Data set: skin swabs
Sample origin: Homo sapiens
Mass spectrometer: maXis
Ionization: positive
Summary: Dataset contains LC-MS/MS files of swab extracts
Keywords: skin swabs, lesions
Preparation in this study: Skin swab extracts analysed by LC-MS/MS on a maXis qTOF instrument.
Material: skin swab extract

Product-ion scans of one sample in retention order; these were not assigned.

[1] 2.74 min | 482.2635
237.110|13 317.141|10 343.094|14 344.199|10 368.232|10 378.975|10 390.051|10 398.665|9 480.758|15 482.268|100

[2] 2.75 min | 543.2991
151.097|12 155.070|11 173.094|9 174.109|13 261.138|16 262.173|11 350.217|14 394.245|12 438.272|15 543.297|100

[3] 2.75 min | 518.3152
133.084|31 177.107|7 265.174|7 327.192|10 499.269|19 500.296|10 503.299|100 504.304|22 516.302|18 518.321|19

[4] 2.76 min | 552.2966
105.066|21 236.117|16 302.254|15 348.066|20 468.172|17 480.124|16 514.783|16 549.378|52 550.367|38 552.296|100

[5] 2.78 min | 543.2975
89.057|17 133.084|28 218.140|21 262.161|67 306.190|76 350.217|58 394.245|71 438.268|26 541.259|57 543.296|100

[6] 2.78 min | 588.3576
218.136|19 262.160|30 306.189|28 336.197|17 350.214|27 544.326|68 545.329|20 546.336|16 574.340|100 588.355|36

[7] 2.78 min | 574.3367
204.120|18 248.149|11 292.174|28 293.170|8 336.199|26 380.225|19 424.252|9 425.257|6 530.315|10 574.341|100

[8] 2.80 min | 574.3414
248.147|13 292.175|23 336.202|16 380.228|18 424.257|6 468.290|8 530.321|10 546.340|6 558.317|8 574.344|100

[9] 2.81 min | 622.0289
204.120|16 248.147|20 292.175|19 336.197|14 380.225|15 424.257|12 574.343|89 575.350|22 604.355|14 622.033|100

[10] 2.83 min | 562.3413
103.035|8 133.081|12 283.163|8 327.210|11 517.278|14 518.292|19 543.301|37 544.305|23 560.330|40 562.343|100

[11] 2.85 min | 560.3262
133.081|40 177.110|21 353.220|18 498.431|17 498.836|17 543.302|93 544.302|24 544.332|49 547.333|100 560.323|66

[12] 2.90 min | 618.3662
101.069|12 243.141|13 292.176|21 336.200|23 337.221|12 380.229|24 413.968|12 496.270|12 590.373|16 618.365|100

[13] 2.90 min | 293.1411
89.053|100 107.066|79 157.099|67 161.077|64 240.108|95 273.145|60 273.997|65 275.178|86 283.173|67 285.159|62

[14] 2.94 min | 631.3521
99.042|6 155.070|8 262.165|14 306.189|15 350.216|16 351.225|5 394.247|17 438.271|12 629.311|33 631.352|100

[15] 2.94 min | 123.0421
79.053|6 105.062|9 123.044|100

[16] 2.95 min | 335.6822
89.079|91 176.122|76 208.098|72 260.101|76 262.160|76 263.063|100 296.979|94 304.131|70 327.163|93 328.185|76

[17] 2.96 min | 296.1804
89.059|100 124.079|10 133.084|81 155.096|11 175.079|8 177.110|29 199.126|9 221.136|28 239.242|8 296.176|12

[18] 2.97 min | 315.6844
87.040|35 89.060|100 133.082|56 166.086|42 177.106|40 188.105|44 233.076|44 244.152|37 293.140|62 307.172|71

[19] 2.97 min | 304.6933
87.033|16 89.051|17 133.085|100 144.099|27 145.104|17 156.100|16 177.109|69 221.131|33 244.937|19 283.181|21

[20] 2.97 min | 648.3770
123.044|28 133.085|64 177.119|33 306.193|57 350.212|77 394.252|55 605.329|29 631.347|66 632.370|65 648.376|100

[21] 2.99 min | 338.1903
89.057|100 99.042|18 133.084|64 155.068|21 177.110|20 197.104|15 221.135|13 241.138|16 261.140|24 305.155|19

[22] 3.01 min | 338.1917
87.041|24 89.057|87 111.041|28 133.082|100 155.069|23 177.110|64 210.118|25 219.117|27 305.154|27 329.187|30

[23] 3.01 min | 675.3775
133.081|20 221.140|8 305.149|6 350.214|15 351.215|6 393.206|6 394.240|19 438.265|18 673.337|21 675.379|100

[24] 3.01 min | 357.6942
111.041|40 133.084|68 230.113|85 233.067|60 261.128|58 277.089|46 303.132|55 330.180|36 349.187|100 349.699|57

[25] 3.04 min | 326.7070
87.040|18 89.058|77 133.084|100 155.098|29 169.106|16 177.109|42 199.123|14 221.137|47 318.193|41 318.695|13

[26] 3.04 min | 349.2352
89.051|31 133.082|100 177.109|54 178.115|29 213.082|23 221.125|20 228.123|30 265.165|32 299.021|30 318.690|27

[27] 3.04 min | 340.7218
89.057|90 133.086|100 167.070|19 177.104|42 221.137|51 225.109|24 249.149|20 295.180|20 309.106|22 330.694|19

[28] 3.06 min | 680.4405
133.087|17 157.089|11 221.133|12 275.091|14 341.213|11 363.127|11 408.961|12 591.381|11 677.433|11 680.444|100

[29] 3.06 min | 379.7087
89.057|72 111.043|36 133.084|100 230.111|44 252.126|68 274.138|40 349.182|35 360.717|56 371.198|91 371.702|43

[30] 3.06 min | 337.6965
89.058|76 133.088|100 144.076|77 175.091|63 185.133|48 203.082|47 210.108|49 221.133|47 305.147|85 329.191|95
